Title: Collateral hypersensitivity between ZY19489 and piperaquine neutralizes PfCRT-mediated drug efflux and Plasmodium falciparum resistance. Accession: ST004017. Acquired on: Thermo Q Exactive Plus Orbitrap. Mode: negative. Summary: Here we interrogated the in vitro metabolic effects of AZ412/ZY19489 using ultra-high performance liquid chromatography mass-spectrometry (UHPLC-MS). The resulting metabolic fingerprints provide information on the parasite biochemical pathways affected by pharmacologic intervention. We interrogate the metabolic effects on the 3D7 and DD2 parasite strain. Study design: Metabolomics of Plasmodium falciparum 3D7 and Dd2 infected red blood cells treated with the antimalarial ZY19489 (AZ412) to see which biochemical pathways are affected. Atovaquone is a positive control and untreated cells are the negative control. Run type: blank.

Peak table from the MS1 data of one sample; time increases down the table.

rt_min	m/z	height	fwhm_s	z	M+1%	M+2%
20.45	304.187	7.1e4	3	-	-	-
20.45	471.264	7.0e4	7	-	-	-
20.45	386.211	7.0e4	9	-	-	-
20.45	471.300	6.5e4	3	-	-	-
20.45	483.308	6.4e4	5	-	-	-
20.45	443.292	6.4e4	5	-	-	-
20.45	350.253	5.9e4	5	-	-	-
20.46	537.428	2.6e5	4	1	33	-
20.46	385.344	2.6e5	8	1	22	-
20.46	426.242	2.2e5	5	1	35	-
20.46	388.282	8.8e4	3	-	-	-
20.46	347.229	7.3e4	2	-	-	-
20.46	485.279	7.2e4	3	-	-	-
20.46	489.298	6.8e4	26	-	-	-
20.47	403.297	2.6e5	7	-	-	-
20.47	308.200	1.6e5	5	-	-	-
20.47	443.313	1.3e5	56	-	-	-
20.47	401.266	1.1e5	6	-	-	-
20.47	624.497	8.1e4	2	-	-	-
20.47	399.360	7.5e4	8	-	-	-
20.47	417.253	6.5e4	4	-	-	-
20.47	382.280	6.4e4	6	-	-	-
20.48	461.303	3.7e5	8	1	30	-
20.48	391.256	3.7e5	6	1	27	-
20.48	416.277	3.5e5	6	-	-	-
20.48	466.293	2.1e5	5	-	-	-
20.48	383.329	1.5e5	5	-	-	-
20.48	529.348	1.2e5	6	-	-	-
20.48	459.300	1.0e5	11	-	-	-
20.48	459.288	8.1e4	69	-	-	-
20.48	476.302	5.4e4	3	-	-	-
20.48	486.319	5.3e4	3	-	-	-
20.49	254.140	6.1e4	22	-	-	-
20.50	371.292	3.9e5	13	1	21	-
20.50	505.329	1.3e5	60	-	-	-
20.50	630.560	9.8e4	9	-	-	-
20.50	416.265	8.9e4	15	-	-	-
20.50	404.300	8.4e4	4	-	-	-
20.50	442.337	7.4e4	10	-	-	-
20.50	356.281	6.4e4	2	-	-	-
